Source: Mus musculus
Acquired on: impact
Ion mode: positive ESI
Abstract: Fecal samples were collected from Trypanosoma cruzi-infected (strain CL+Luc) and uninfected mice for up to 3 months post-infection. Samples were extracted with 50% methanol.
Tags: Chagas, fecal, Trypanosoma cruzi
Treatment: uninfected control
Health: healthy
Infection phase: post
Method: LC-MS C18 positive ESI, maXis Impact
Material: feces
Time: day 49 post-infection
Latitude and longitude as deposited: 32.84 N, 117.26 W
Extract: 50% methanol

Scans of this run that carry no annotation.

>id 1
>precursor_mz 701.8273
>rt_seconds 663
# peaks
699.7117,0.297
699.4733,0.675
699.2213,1.000
698.9599,0.340
683.1236,0.266
682.7936,0.318
682.4512,0.723
682.1938,0.327
682.1281,0.378
679.4547,0.280
621.4117,0.299
505.3279,0.244
489.3185,0.278
460.8037,0.276
447.2907,0.273
438.2889,0.299
431.2745,0.281
402.2545,0.272
389.2457,0.261
313.1974,0.243
117.0953,0.408
99.0840,0.273

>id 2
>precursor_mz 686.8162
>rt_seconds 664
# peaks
684.1315,0.046
683.7961,0.084
683.4599,0.229
683.1284,0.299
682.7986,0.047
679.4524,0.049
671.4388,0.057
671.1924,0.085
670.9332,0.049
668.7828,0.059
668.4539,0.260
668.1205,0.641
667.7844,1.000
667.4515,0.918
621.4130,0.067
467.3002,0.054
447.2971,0.039
389.2578,0.037
380.2383,0.032

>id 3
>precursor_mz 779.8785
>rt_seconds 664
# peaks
778.2130,0.344
765.1794,0.315
764.8469,0.344
760.5027,0.410
731.4919,0.449
731.1558,0.682
716.8187,0.832
716.4767,0.551
716.1517,1.000
702.1526,0.501
701.7929,0.465
701.4796,0.362
679.4623,0.378
667.7791,0.359
667.4495,0.472
563.3666,0.333
432.2655,0.359
417.2631,0.493
403.2503,0.312
345.1961,0.370
175.1340,0.433
117.0952,0.401

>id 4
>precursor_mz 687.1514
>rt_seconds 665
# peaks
683.8018,0.087
679.4506,0.053
671.4439,0.099
671.1975,0.068
670.9359,0.078
668.7858,0.053
668.4521,0.251
668.1176,0.592
667.7854,0.973
667.4506,1.000
621.4095,0.070
525.3473,0.062
505.3313,0.046
496.3211,0.052
467.3037,0.092
447.2850,0.071
438.7893,0.053
438.2874,0.089
389.2495,0.080
380.2449,0.048
186.1243,0.045
175.1338,0.056

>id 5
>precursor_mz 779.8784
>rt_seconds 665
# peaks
777.0140,0.360
765.1842,0.764
760.5016,0.440
731.4987,0.401
731.1627,0.546
730.8184,0.375
716.4737,1.000
716.1470,0.935
702.1426,0.560
701.8068,0.599
701.4771,0.428
490.3074,0.342
482.3170,0.369
461.2933,0.554
432.2618,0.466
431.2812,0.348
409.2556,0.372
403.2539,0.413
389.2477,0.386
157.1230,0.351
117.0976,0.454
99.0814,0.410

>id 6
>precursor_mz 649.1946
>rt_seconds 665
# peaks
647.4170,1.000
645.9192,0.546
645.6571,0.354
592.3785,0.362
554.3766,0.432
525.3408,0.375
505.3242,0.568
497.3271,0.463
468.2927,0.817
447.3022,0.345
417.2621,0.428
402.2591,0.485
380.2513,0.402
216.9223,0.402
166.1300,0.411
157.1258,0.498
117.0942,0.620
108.0883,0.411

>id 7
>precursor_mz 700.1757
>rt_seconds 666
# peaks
697.8036,0.430
697.4677,0.872
697.2057,0.649
697.1414,0.905
696.9511,1.000
696.8016,0.614
696.7037,0.865
682.4474,0.487
665.4425,0.506
621.4099,0.452
563.3698,0.428
518.3340,0.393
505.3303,0.952
467.3059,0.560
460.2968,0.488
447.2891,0.722
438.7881,0.519
438.2902,0.650
433.2748,0.395
431.2776,0.563
402.2585,0.522
389.2498,0.405

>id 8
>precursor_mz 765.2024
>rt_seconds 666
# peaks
762.5115,0.228
762.2568,0.244
762.0060,0.358
761.7673,0.241
745.8345,0.315
716.8147,0.542
716.4788,1.000
716.1404,0.600
701.8036,0.295
701.4719,0.302
667.7850,0.212
667.4456,0.198
621.4097,0.195
584.3829,0.216
511.3358,0.230
504.3205,0.217
482.3059,0.195
447.2857,0.216
431.2777,0.220
419.2601,0.179
381.2319,0.205
117.0933,0.465

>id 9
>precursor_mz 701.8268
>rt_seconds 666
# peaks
699.7197,0.689
699.4733,0.837
699.2198,0.810
698.9656,0.677
679.4544,0.769
665.4377,1.000
621.4114,0.786
563.3698,0.844
525.3451,0.739
505.3310,0.752
496.3292,0.696
489.3134,0.662
467.3033,0.946
460.3011,0.953
447.2929,0.883
433.2725,0.805
431.2746,0.696
409.2625,0.727
402.2556,0.669
389.2480,0.644
380.2474,0.867
117.0948,0.804

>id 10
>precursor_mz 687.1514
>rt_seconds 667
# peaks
685.4528,0.123
679.4572,0.232
671.4409,0.135
668.7869,0.133
668.4509,0.315
668.1187,0.471
667.7851,1.000
667.4517,0.863
621.4109,0.148
563.3706,0.175
554.3668,0.125
505.3295,0.177
496.3289,0.225
467.3095,0.187
447.2900,0.252
438.2882,0.277
409.7634,0.130
409.2654,0.252
389.2485,0.208
371.2426,0.127
175.1354,0.140
117.0946,0.190

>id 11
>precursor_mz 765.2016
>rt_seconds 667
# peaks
762.0123,0.330
761.5002,0.424
745.5004,0.418
716.8228,0.782
716.4804,1.000
716.1456,0.799
701.8049,0.303
701.4680,0.467
687.4717,0.335
679.4498,0.358
667.7812,0.301
555.3564,0.386
505.3290,0.341
504.3210,0.460
497.3195,0.441
482.3076,0.309
460.3032,0.358
459.2982,0.313
438.2866,0.424
410.2539,0.311
409.2678,0.303
158.0947,0.320

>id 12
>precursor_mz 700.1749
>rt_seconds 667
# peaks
697.4622,0.665
697.2063,0.560
697.1268,0.319
696.9574,0.910
696.7985,0.372
696.7067,1.000
696.4556,0.456
679.4547,0.363
621.4107,0.379
607.3951,0.311
547.3627,0.433
518.3411,0.385
505.3271,0.400
491.3142,0.295
489.3193,0.500
467.3065,0.505
460.2979,0.413
447.2896,0.524
438.2881,0.373
433.2734,0.355
431.2779,0.498
402.2560,0.418

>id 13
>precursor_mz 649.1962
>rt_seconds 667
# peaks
647.4334,1.000
645.6855,0.341
612.4042,0.209
563.3735,0.219
540.3550,0.381
505.3329,0.315
504.3237,0.212
490.3103,0.219
467.3077,0.209
453.7954,0.278
447.2906,0.235
446.2955,0.222
438.2839,0.212
424.2669,0.312
417.2644,0.251
389.2600,0.299
216.9204,0.262
175.1326,0.341
157.1255,0.222
117.0935,0.354

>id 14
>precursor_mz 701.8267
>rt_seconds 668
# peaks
699.4736,0.739
699.2194,0.899
679.4521,0.596
665.4407,0.635
563.3697,0.600
547.3572,0.650
496.3246,0.671
489.3188,0.848
467.3052,0.802
460.2968,1.000
447.2902,0.849
438.2878,0.715
433.2750,0.688
431.2777,0.881
409.2701,0.812
402.2581,0.661
117.0944,0.658

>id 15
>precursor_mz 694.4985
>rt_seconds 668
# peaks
692.9632,0.669
692.4628,1.000
692.2114,0.813
691.9609,0.814
679.4551,0.596
518.3422,0.621
505.3327,0.622
496.3254,0.740
489.3151,0.685
467.3032,0.942
460.7987,0.563
460.2983,0.966
447.2883,0.762
438.2830,0.810
433.2733,0.666
431.2785,0.927
409.2648,0.938
402.2589,0.678
380.2477,0.787
375.2317,0.642
373.2342,0.771
117.0936,0.544

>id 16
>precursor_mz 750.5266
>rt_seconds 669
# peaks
747.5034,0.430
747.2414,0.356
746.9998,0.271
746.8350,0.335
731.8290,0.255
731.4980,0.299
731.1641,0.466
730.8196,0.289
707.4689,0.258
702.1418,0.776
701.8094,0.897
701.4727,1.000
686.7945,0.373
563.3669,0.281
504.3271,0.266
475.8045,0.268
447.2841,0.257
438.7837,0.260
402.2506,0.278
389.2508,0.274
380.2425,0.260
157.1241,0.271

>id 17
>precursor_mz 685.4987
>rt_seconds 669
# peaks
683.1321,0.192
682.7948,0.489
682.6972,0.206
682.4578,1.000
682.1962,0.318
682.1258,0.394
681.9462,0.246
679.4565,0.214
667.7856,0.153
667.4526,0.180
621.4125,0.175
563.3685,0.139
505.3311,0.213
496.3268,0.178
467.8073,0.146
467.3063,0.197
447.2899,0.272
438.7890,0.127
438.2860,0.264
409.2657,0.229
389.2493,0.168
380.2433,0.174

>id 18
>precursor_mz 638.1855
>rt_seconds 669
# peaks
635.4180,0.957
634.9224,1.000
634.6691,0.864
460.2998,0.957
446.2851,0.695
233.1772,0.763

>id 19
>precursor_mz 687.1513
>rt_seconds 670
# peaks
685.4514,1.000
679.4531,0.670
667.7853,0.487
667.4504,0.513
621.4142,0.625
563.3729,0.557
525.8490,0.378
525.3450,0.451
505.3301,0.671
496.8296,0.428
496.3270,0.636
467.8084,0.559
467.3039,0.938
447.2899,0.943
438.2857,0.800
409.7648,0.480
409.2672,0.979
389.2491,0.576
380.2455,0.612
117.0946,0.486

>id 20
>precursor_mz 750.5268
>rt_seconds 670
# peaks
747.2532,0.301
731.4927,0.333
731.1666,0.289
730.8288,0.462
702.1451,0.963
701.8110,0.985
701.4717,1.000
687.1295,0.326
686.7986,0.444
679.4468,0.274
591.3867,0.287
562.3645,0.347
496.3249,0.315
475.8062,0.368
475.3093,0.326
460.2953,0.294
453.2901,0.399
438.2832,0.312
380.2430,0.376
359.2270,0.329
175.1348,0.348
117.0930,0.392

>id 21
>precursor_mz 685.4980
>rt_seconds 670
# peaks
683.1276,0.225
682.7949,0.346
682.4570,1.000
682.1908,0.295
682.1262,0.350
681.9447,0.279
679.4563,0.363
621.4165,0.391
563.3719,0.347
525.3514,0.249
505.3289,0.365
496.8274,0.269
496.3302,0.330
467.8067,0.233
467.3070,0.319
447.2885,0.557
438.7867,0.286
438.2868,0.516
409.2650,0.304
389.2482,0.398
380.2423,0.385
351.2254,0.276

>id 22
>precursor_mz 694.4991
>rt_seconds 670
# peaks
692.9577,0.315
692.7131,0.450
692.4625,1.000
692.2133,0.713
692.1200,0.307
691.9619,0.344
518.3403,0.320
496.3266,0.304
489.3163,0.344
467.8078,0.269
467.3106,0.486
460.2978,0.389
447.2905,0.405
438.7878,0.268
438.2831,0.432
431.2761,0.587
402.2563,0.338
389.2514,0.280
380.2467,0.422
373.2375,0.273
175.1342,0.278
117.0937,0.393

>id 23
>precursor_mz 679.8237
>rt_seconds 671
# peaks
677.7037,0.287
677.4500,0.276
554.3640,0.283
525.3473,0.531
505.3321,0.277
496.8299,0.400
496.3275,0.683
467.8060,0.313
467.3069,0.831
447.2914,0.658
438.7893,0.377
438.2873,1.000
409.7674,0.374
409.2653,0.818
389.2473,0.527
380.2458,0.583
371.2410,0.239
351.2267,0.354
313.1986,0.264
186.1272,0.242
175.1342,0.366
117.0946,0.280

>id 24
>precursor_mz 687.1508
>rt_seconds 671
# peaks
685.4489,1.000
679.4572,0.522
621.4103,0.445
563.3727,0.426
525.3452,0.301
505.3296,0.495
496.3272,0.420
467.8051,0.276
467.3074,0.475
447.2894,0.476
438.7855,0.262
438.2880,0.565
409.2646,0.372
389.2489,0.435
380.2438,0.334
351.2251,0.248
117.0938,0.351

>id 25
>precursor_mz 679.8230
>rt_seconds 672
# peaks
621.4099,0.323
583.3923,0.259
554.3707,0.333
525.8539,0.250
525.3469,0.420
505.3338,0.410
496.8327,0.351
496.3264,0.633
467.8087,0.440
467.3083,0.986
447.2891,0.628
438.7908,0.336
438.2865,1.000
409.7674,0.326
409.2668,0.735
389.2505,0.737
380.7448,0.286
380.2452,0.466
371.2420,0.331
351.2242,0.428
313.1973,0.274
117.0930,0.340

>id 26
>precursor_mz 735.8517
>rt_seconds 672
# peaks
733.5112,0.170
717.1532,0.174
716.8160,0.377
716.4819,0.758
716.1485,0.532
709.4724,0.163
697.2120,0.176
688.1260,0.218
687.7995,0.328
687.4672,0.811
687.1361,1.000
686.7991,0.831
679.4554,0.217
621.4144,0.209
467.3016,0.303
453.2887,0.163
447.2887,0.208
438.2849,0.235
389.2513,0.218
175.1326,0.192
132.1039,0.237
117.0938,0.228

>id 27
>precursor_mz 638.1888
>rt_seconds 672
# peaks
635.3917,1.000
621.4061,0.573
496.3318,0.507
489.8208,0.520
226.9514,0.693
216.9236,0.547
176.0677,0.533
137.1106,0.513

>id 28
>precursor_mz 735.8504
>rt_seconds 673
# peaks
717.1497,0.252
716.4865,0.522
716.1475,0.383
687.8019,0.296
687.4680,0.970
687.1347,1.000
686.7961,0.734
621.4119,0.252
598.3921,0.203
511.8347,0.199
511.3354,0.334
496.3300,0.273
482.3103,0.270
467.3088,0.280
453.2926,0.197
447.2902,0.316
438.2905,0.319
409.2636,0.273
395.2490,0.360
389.2451,0.228
157.1245,0.205
117.0952,0.375

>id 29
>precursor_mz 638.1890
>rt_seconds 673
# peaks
511.3237,1.000
431.2801,0.885
410.2651,0.859
108.0895,0.770

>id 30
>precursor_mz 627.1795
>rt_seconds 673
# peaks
624.9469,1.000
624.4566,0.497
226.9521,0.470
176.0699,0.508
158.9651,0.611

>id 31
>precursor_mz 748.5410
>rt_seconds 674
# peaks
746.4973,0.393
746.1645,0.411
745.8315,0.894
745.4962,0.999
745.1653,1.000
744.8231,0.487
701.8090,0.488
701.4764,0.438
687.4632,0.345
687.1287,0.522
686.8002,0.500
621.4142,0.312
562.3699,0.285
525.3492,0.329
505.3316,0.497
504.8280,0.461
467.3072,0.375
447.2928,0.375
446.2833,0.454
438.2841,0.280
389.2470,0.309
359.2229,0.281

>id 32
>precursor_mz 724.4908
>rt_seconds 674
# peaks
724.4943,0.070
722.4880,0.065
722.1528,0.143
721.8229,0.249
721.4902,0.560
721.1574,0.793
720.8207,0.492
707.7072,0.067
703.1492,0.068
702.8085,0.122
702.4777,0.388
702.1431,0.672
701.8076,1.000
701.4725,0.981
687.4681,0.054
687.1373,0.097
686.7950,0.126
554.3699,0.049
467.3002,0.048
447.2908,0.055
409.2698,0.053
132.1048,0.129

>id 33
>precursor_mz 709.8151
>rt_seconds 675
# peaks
708.2162,0.061
707.9648,0.094
707.7172,0.094
707.4660,0.107
707.1449,0.033
706.8153,0.044
706.4841,0.061
706.1506,0.048
688.1383,0.140
687.8020,0.325
687.4683,0.653
687.1344,1.000
686.7992,0.846

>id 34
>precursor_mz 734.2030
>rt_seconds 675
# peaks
731.8197,0.186
731.4920,0.260
731.1617,0.482
730.8232,0.254
687.8011,0.321
687.4704,0.599
687.1340,1.000
686.7994,0.905
621.4058,0.210
563.3699,0.203
505.3308,0.191
477.3018,0.177
467.3081,0.178
453.2988,0.244
447.2901,0.215
438.2878,0.262
419.2586,0.168
395.2516,0.177
389.2535,0.171
371.2431,0.179
175.1345,0.199
117.0934,0.164

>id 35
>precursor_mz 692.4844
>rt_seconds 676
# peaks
689.4695,0.305
689.1514,0.477
688.8083,1.000
687.4675,0.243
675.1977,0.346
674.9460,0.397
674.6984,0.598
674.4420,0.399
667.7855,0.235
667.4546,0.369
621.4149,0.242
547.3553,0.247
518.3371,0.380
496.3229,0.284
489.3206,0.253
467.8095,0.309
467.3091,0.482
460.2987,0.436
431.2781,0.489
409.2643,0.237
402.2575,0.427
380.2480,0.359

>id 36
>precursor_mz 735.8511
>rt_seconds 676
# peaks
733.4731,0.275
709.4628,0.264
687.8055,0.422
687.4755,0.772
687.1322,1.000
686.7999,0.617
679.4630,0.360
540.3593,0.275
511.8320,0.308
511.3348,0.305
505.3338,0.278
496.3278,0.270
482.3182,0.421
467.3043,0.293
453.2947,0.374
438.2875,0.372
424.2744,0.379
419.2548,0.327
409.2661,0.334
395.2483,0.390
389.2509,0.316
351.2214,0.265

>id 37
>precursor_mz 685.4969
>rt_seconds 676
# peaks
680.4643,0.381
679.4553,0.830
621.4149,0.822
563.3719,0.739
554.3701,0.294
525.3469,0.506
505.3315,0.598
496.8308,0.349
496.3274,0.549
467.8073,0.457
467.3071,0.775
447.2901,1.000
438.7903,0.424
438.2852,0.912
409.7682,0.402
409.2659,0.830
389.2506,0.572
380.2457,0.632
313.2009,0.388
186.1270,0.287
175.1344,0.339
117.0937,0.389

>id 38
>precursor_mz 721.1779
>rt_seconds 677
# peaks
719.2211,0.196
718.9663,0.176
718.7233,0.292
718.4756,0.321
707.4601,0.095
703.4750,0.138
703.2227,0.149
702.9657,0.097
702.4766,0.234
702.1490,0.476
701.8123,0.854
701.4760,1.000
686.7980,0.144
518.3386,0.098
496.3192,0.093
467.3048,0.094
447.2940,0.119
402.2566,0.127
175.1352,0.148
132.1081,0.192
117.0942,0.120
115.0749,0.091

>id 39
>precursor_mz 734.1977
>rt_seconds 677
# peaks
731.4960,0.400
731.1588,0.272
730.8301,0.208
687.8101,0.213
687.4656,0.451
687.1328,0.913
686.7990,1.000
679.4583,0.225
621.4103,0.268
525.3505,0.230
511.3265,0.225
496.3302,0.233
482.3107,0.225
467.3072,0.208
453.2922,0.274
447.2943,0.236
438.2915,0.319
424.2758,0.214
419.2580,0.316
409.2668,0.289
380.2446,0.230
366.2319,0.248

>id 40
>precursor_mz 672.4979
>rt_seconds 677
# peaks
670.9406,1.000
670.6878,0.610
670.4528,0.783
652.4257,0.308
563.3705,0.445
519.3293,0.360
505.3357,0.660
475.2981,0.346
447.2841,0.596
389.2542,0.338
371.2358,0.305
331.2123,0.445
233.1763,0.371
175.1337,0.525
166.1328,0.393
157.1268,0.473
117.0950,0.648
115.0774,0.593
108.0903,0.695
99.0829,0.426
89.0630,0.313
87.0477,0.308

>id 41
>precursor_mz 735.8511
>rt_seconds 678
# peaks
733.7377,0.309
733.2291,0.431
709.4670,0.276
687.8022,0.330
687.4724,0.644
687.1325,1.000
686.8057,0.416
679.4551,0.297
651.4216,0.275
540.3546,0.361
482.3114,0.381
467.3109,0.444
453.2935,0.371
447.2890,0.400
438.2875,0.335
424.2702,0.549
419.2621,0.298
409.2646,0.364
380.2451,0.273
157.1256,0.280
117.0936,0.437

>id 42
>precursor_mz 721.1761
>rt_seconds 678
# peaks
719.2268,0.355
718.9749,0.415
718.7244,0.581
718.4740,0.278
702.4813,0.378
702.1434,0.822
701.8092,1.000
701.4759,0.865
686.7986,0.226
621.4058,0.224
563.3729,0.264
525.3455,0.227
505.3307,0.247
467.3087,0.300
447.2881,0.276
431.2799,0.236
409.2681,0.265
402.2500,0.235
373.2363,0.255
175.1333,0.205
132.1055,0.358
117.0932,0.306

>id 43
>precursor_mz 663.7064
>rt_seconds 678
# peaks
661.4487,0.318
660.9279,0.265
660.6827,1.000
660.4468,0.378
660.1816,0.900
641.2756,0.263
621.4095,0.301
613.4011,0.271
548.3450,0.259
490.3069,0.224
469.3004,0.289
452.7859,0.251
424.2834,0.227
409.2646,0.445
407.2548,0.265
388.2338,0.268
381.2436,0.227
226.9498,0.354
177.1139,0.277
158.9648,0.283
151.0895,0.230

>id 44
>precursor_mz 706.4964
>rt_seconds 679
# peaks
704.2233,0.032
703.9771,0.047
703.7272,0.109
703.4694,0.291
703.2227,0.239
703.1437,0.052
702.9694,0.111
702.8126,0.079
702.4846,0.033
688.1370,0.069
687.8010,0.265
687.4677,0.543
687.1356,1.000
686.7983,0.923
686.7087,0.036
686.4532,0.032
686.2037,0.030

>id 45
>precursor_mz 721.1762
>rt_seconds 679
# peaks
718.9713,0.913
718.7286,0.814
718.4684,0.486
702.1433,0.689
701.8065,1.000
701.4697,0.906
679.4531,0.381
563.3719,0.396
518.3382,0.444
496.3260,0.554
489.8236,0.431
489.3210,0.698
467.3079,0.794
460.3049,0.547
447.2901,0.459
431.2772,0.459
409.2660,0.519
402.2559,0.516
351.2249,0.414
186.1253,0.543
132.1040,0.448
117.0943,0.726

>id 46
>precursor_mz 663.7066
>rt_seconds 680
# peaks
661.4471,0.563
661.3900,0.311
660.9448,0.400
660.6894,0.557
660.4324,0.389
660.1839,1.000
648.9246,0.237
647.4217,0.220
609.3813,0.231
606.3954,0.297
534.3343,0.286
526.3438,0.260
497.8157,0.240
446.2824,0.249
439.2730,0.532
433.2554,0.243
352.7234,0.317
165.1046,0.234
99.0846,0.266

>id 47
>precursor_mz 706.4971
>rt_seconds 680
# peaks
703.9684,0.073
703.7269,0.147
703.4705,0.258
703.2202,0.243
702.9677,0.129
702.8117,0.069
692.2153,0.034
688.4662,0.046
688.1371,0.120
687.8035,0.286
687.4691,0.592
687.1339,1.000
686.7999,0.928
686.2054,0.035
679.4612,0.038
563.3721,0.035
496.8289,0.037
496.3286,0.054
467.3082,0.036
447.2931,0.036
438.2849,0.047
117.0931,0.053

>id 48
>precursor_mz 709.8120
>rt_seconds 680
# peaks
708.2141,0.044
707.9623,0.070
707.8162,0.058
707.7156,0.083
707.4750,0.185
707.1514,0.368
706.8142,0.795
706.4802,1.000
706.1451,0.670
688.1394,0.062
687.8005,0.201
687.4688,0.370
687.1342,0.597
686.7979,0.457

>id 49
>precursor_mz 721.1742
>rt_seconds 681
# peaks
718.9770,0.639
701.8057,0.653
701.4742,0.724
679.4533,0.545
607.4000,0.482
563.3702,0.424
505.3318,0.500
496.3336,0.586
489.3108,0.556
467.8071,0.562
467.3035,0.756
460.2995,0.789
447.2943,0.965
438.2852,0.639
431.2798,1.000
409.2648,0.811
402.2599,0.588
389.2497,0.470
380.2458,0.494
375.2368,0.415
117.0932,0.708

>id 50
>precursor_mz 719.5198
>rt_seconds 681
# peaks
717.9824,0.374
717.4852,0.337
717.1542,0.497
716.8182,0.400
716.4838,1.000
716.1516,0.643
701.8088,0.356
701.4749,0.382
679.4596,0.377
621.4103,0.419
563.3677,0.329
525.3492,0.583
489.3163,0.347
467.3084,0.413
447.2879,0.416
438.7867,0.312
431.7852,0.299
431.2784,0.582
409.2672,0.583
380.2452,0.451
373.2385,0.377
117.0931,0.444

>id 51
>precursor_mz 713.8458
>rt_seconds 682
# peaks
711.9685,0.174
711.7209,0.320
711.4692,0.562
711.2198,0.439
710.9608,0.207
688.1392,0.300
687.8037,0.716
687.4681,1.000
687.1348,0.400
686.8036,0.300
518.3412,0.238
505.3297,0.178
496.3274,0.165
467.3070,0.209
460.2971,0.209
447.2906,0.220
438.2872,0.337
431.2764,0.172
409.2687,0.300
402.2585,0.314
389.2476,0.163
380.2471,0.206

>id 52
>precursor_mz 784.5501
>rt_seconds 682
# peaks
782.5300,0.243
765.1808,0.480
764.8416,0.313
736.5021,0.469
736.1625,0.632
735.8329,1.000
735.4974,0.936
721.8247,0.252
721.4902,0.209
721.1631,0.256
720.8137,0.302
706.4796,0.440
687.4646,0.252
687.1311,0.214
686.8023,0.389
533.8496,0.216
496.3280,0.249
389.2471,0.218
380.2508,0.224
233.1742,0.218
175.1352,0.205
117.0938,0.402

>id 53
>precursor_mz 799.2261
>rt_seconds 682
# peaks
796.5351,0.450
795.5474,0.592
784.5356,0.503
737.5117,0.436
737.4786,0.397
736.5197,0.394
736.1667,0.730
735.8278,0.493
735.5008,0.585
721.4876,0.560
720.8211,1.000
612.4182,0.386
554.3713,0.503
496.3250,0.620
467.8076,0.489
467.3141,0.397
438.7877,0.507
438.2875,0.723
409.2637,0.890
380.2493,0.496
186.1264,0.475
158.9671,0.535

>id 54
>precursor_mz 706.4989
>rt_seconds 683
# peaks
703.9703,0.203
703.7244,0.290
703.4728,0.500
703.2165,0.330
702.9725,0.305
688.1446,0.110
687.8085,0.221
687.4695,0.496
687.1356,0.945
686.7979,1.000
679.4487,0.138
621.4147,0.126
563.3735,0.119
525.3474,0.101
496.3279,0.107
467.3074,0.194
447.2912,0.182
438.7927,0.118
438.2888,0.189
409.7688,0.148
409.2657,0.163
380.2415,0.123

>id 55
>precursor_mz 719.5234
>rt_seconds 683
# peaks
716.8226,0.591
716.4803,0.890
716.1443,0.584
679.4544,0.597
665.4404,0.642
549.3579,0.543
525.3491,0.632
518.3403,0.913
505.3379,0.534
496.3272,0.703
489.3159,0.981
467.3065,0.729
460.8042,0.589
447.2903,0.769
438.2891,1.000
433.2730,0.705
431.2796,0.863
409.2690,0.755
402.7593,0.528
402.2594,0.690
380.2422,0.528
117.0943,0.703

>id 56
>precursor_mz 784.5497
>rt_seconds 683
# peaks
781.8647,0.325
736.5025,0.464
736.1682,0.880
735.8414,1.000
735.4984,0.693
721.4958,0.443
721.1507,0.536
720.8142,0.773
706.8159,0.403
687.1346,0.339
591.9034,0.256
526.8506,0.387
504.3238,0.355
496.8315,0.352
482.3078,0.360
475.3143,0.280
447.2907,0.299
439.7772,0.355
438.2870,0.371
175.1354,0.349
117.0932,0.309
89.0626,0.288

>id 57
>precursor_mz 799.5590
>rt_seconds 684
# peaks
784.5233,0.543
784.1884,0.478
750.1752,0.392
736.1754,0.364
735.8392,0.592
721.4952,0.605
721.1494,1.000
720.8214,0.821
706.8105,0.413
706.4875,0.426
687.1398,0.356
554.3709,0.442
525.3455,0.530
496.3319,0.444
467.3098,0.496
447.2886,0.312
438.2803,0.400
409.2726,0.270
389.2428,0.273
342.2225,0.286
186.1228,0.397
117.0955,0.296

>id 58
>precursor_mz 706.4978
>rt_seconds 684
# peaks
703.9723,0.325
703.7208,0.414
703.4737,0.662
703.2216,0.783
702.9711,0.517
687.4664,0.429
687.1348,0.965
686.7989,1.000
679.4565,0.357
563.3734,0.371
525.3454,0.448
505.3304,0.375
496.3291,0.416
467.8079,0.265
467.3064,0.426
447.2876,0.438
438.2846,0.396
409.7653,0.313
409.2668,0.530
389.2491,0.445
175.1350,0.279
117.0943,0.282

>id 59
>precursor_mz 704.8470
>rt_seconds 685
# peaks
703.2208,0.909
702.9733,0.750
702.4764,0.323
702.1433,0.618
701.8104,1.000
701.4781,0.525
687.1336,0.374
686.7999,0.561
679.4568,0.332
621.4135,0.193
563.3715,0.253
525.3464,0.240
505.3352,0.269
496.3269,0.270
467.3097,0.372
447.2908,0.369
438.7867,0.177
438.2853,0.439
409.2654,0.280
389.2463,0.288
380.2464,0.242
186.1260,0.186

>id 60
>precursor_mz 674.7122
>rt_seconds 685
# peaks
672.4573,0.426
672.4063,0.431
672.1332,0.479
671.4637,0.479
663.4407,0.426
655.9368,0.442
655.6954,0.574
603.4076,0.426
549.3501,0.410
525.3528,1.000
505.3368,0.410
467.8130,0.686
467.3043,0.420
438.2924,0.484
431.2830,0.596
409.7733,0.458
409.2673,0.702
389.2467,0.974
216.9215,0.500
99.0853,0.505
